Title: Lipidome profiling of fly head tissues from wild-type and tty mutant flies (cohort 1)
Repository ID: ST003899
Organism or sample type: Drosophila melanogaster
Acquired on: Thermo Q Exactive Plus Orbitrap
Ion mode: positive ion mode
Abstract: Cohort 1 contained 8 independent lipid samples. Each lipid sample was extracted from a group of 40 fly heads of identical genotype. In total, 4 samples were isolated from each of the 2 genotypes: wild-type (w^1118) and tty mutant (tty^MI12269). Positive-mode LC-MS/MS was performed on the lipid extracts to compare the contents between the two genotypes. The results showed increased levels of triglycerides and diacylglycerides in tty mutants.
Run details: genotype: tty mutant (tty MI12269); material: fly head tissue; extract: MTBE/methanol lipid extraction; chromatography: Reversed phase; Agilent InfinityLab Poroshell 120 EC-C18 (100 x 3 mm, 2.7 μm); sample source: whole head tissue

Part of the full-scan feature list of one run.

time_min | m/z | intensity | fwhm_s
11.78 | 783.573 | 1.3e5 | 6
11.78 | 811.552 | 9.7e4 | 10
11.78 | 361.184 | 8.0e4 | 37
11.78 | 448.378 | 7.8e4 | 8
11.78 | 594.413 | 7.4e4 | 10
11.79 | 559.519 | 8.0e5 | 13
11.79 | 464.373 | 5.0e5 | 11
11.79 | 706.465 | 3.1e5 | 10
11.79 | 603.449 | 3.0e5 | 11
11.79 | 383.315 | 2.0e5 | 11
11.79 | 379.336 | 1.6e5 | 13
11.79 | 430.389 | 1.5e5 | 12
11.79 | 750.563 | 1.4e5 | 13
11.79 | 337.346 | 1.3e5 | 20
11.79 | 429.240 | 1.2e5 | 10
11.79 | 851.465 | 1.2e5 | 6
11.79 | 810.510 | 1.0e5 | 10
11.79 | 845.458 | 1.0e5 | 8
11.79 | 753.511 | 9.3e4 | 18
11.79 | 696.457 | 8.6e4 | 6
11.79 | 509.456 | 7.3e4 | 19
11.79 | 465.242 | 7.2e4 | 14
11.79 | 878.538 | 7.0e4 | 25
11.79 | 536.467 | 6.9e4 | 15
11.79 | 607.416 | 6.7e4 | 12
11.79 | 596.223 | 6.5e4 | 11
11.80 | 783.924 | 1.3e5 | 9
11.80 | 715.452 | 1.1e5 | 7
11.81 | 365.302 | 3.9e5 | 10
11.81 | 434.399 | 6.5e4 | 12
11.82 | 402.357 | 2.3e5 | 12
11.83 | 693.470 | 1.3e5 | 10
11.83 | 837.530 | 8.2e4 | 11
11.84 | 419.237 | 1.3e5 | 16
11.84 | 516.426 | 1.2e5 | 21
11.84 | 460.427 | 1.0e5 | 11
11.84 | 559.472 | 1.0e5 | 18
11.84 | 765.468 | 7.5e4 | 7
11.84 | 775.568 | 6.8e4 | 24
11.85 | 324.326 | 1.8e5 | 11
11.85 | 788.506 | 1.7e5 | 12
11.85 | 676.481 | 1.3e5 | 15
11.85 | 374.363 | 9.6e4 | 18
11.85 | 360.347 | 8.3e4 | 9
11.85 | 399.178 | 8.3e4 | 61
11.85 | 743.485 | 8.0e4 | 12
11.85 | 900.541 | 7.9e4 | 7
11.85 | 447.232 | 7.4e4 | 15
11.85 | 397.346 | 1.9e5 | 12
11.85 | 343.320 | 1.2e5 | 10
11.85 | 681.427 | 8.5e4 | 12
11.86 | 444.404 | 3.9e5 | 11
11.86 | 710.496 | 3.6e5 | 12
11.86 | 760.512 | 3.3e5 | 12
11.86 | 895.473 | 2.1e5 | 8
11.86 | 901.481 | 1.4e5 | 5
11.86 | 574.377 | 1.2e5 | 9
11.86 | 409.271 | 1.1e5 | 11
11.86 | 878.556 | 1.1e5 | 6
11.86 | 704.531 | 9.7e4 | 10
11.86 | 926.560 | 7.6e4 | 11
11.87 | 902.575 | 2.3e5 | 9
11.87 | 431.237 | 1.7e5 | 11
11.87 | 800.580 | 1.2e5 | 18
11.87 | 789.510 | 1.1e5 | 7
11.87 | 307.299 | 6.5e4 | 28
11.88 | 389.345 | 7.2e5 | 12
11.88 | 547.519 | 6.9e5 | 12
11.88 | 347.294 | 9.2e4 | 15
11.88 | 694.501 | 8.2e4 | 16
11.88 | 462.415 | 7.9e4 | 11
11.88 | 860.504 | 7.3e4 | 15
11.90 | 836.491 | 1.0e5 | 16
11.91 | 744.480 | 1.8e5 | 15
11.91 | 826.460 | 1.1e5 | 15
11.91 | 628.877 | 8.9e4 | 7
11.91 | 898.543 | 7.3e4 | 7
11.91 | 660.504 | 3.6e5 | 13
11.91 | 838.522 | 2.1e5 | 10
11.91 | 795.501 | 2.1e5 | 15
11.91 | 365.341 | 1.5e5 | 12
11.91 | 714.506 | 1.2e5 | 18
11.91 | 369.373 | 6.9e4 | 14
11.92 | 662.475 | 4.2e5 | 15
11.92 | 535.472 | 3.2e5 | 17
11.92 | 548.523 | 2.6e5 | 11
11.92 | 731.550 | 2.1e5 | 11
11.92 | 642.494 | 1.0e5 | 13
11.92 | 600.497 | 8.4e4 | 13
11.92 | 754.463 | 7.0e4 | 16
11.92 | 702.515 | 6.8e4 | 11
11.92 | 328.292 | 6.7e4 | 12
11.93 | 845.517 | 9.6e4 | 8
11.93 | 682.886 | 7.2e4 | 7
11.93 | 435.314 | 7.0e4 | 26
11.94 | 741.467 | 2.5e5 | 12
11.94 | 758.533 | 6.9e4 | 15
11.94 | 368.264 | 6.7e4 | 42
11.95 | 327.289 | 2.4e5 | 14
11.95 | 410.374 | 2.0e5 | 11
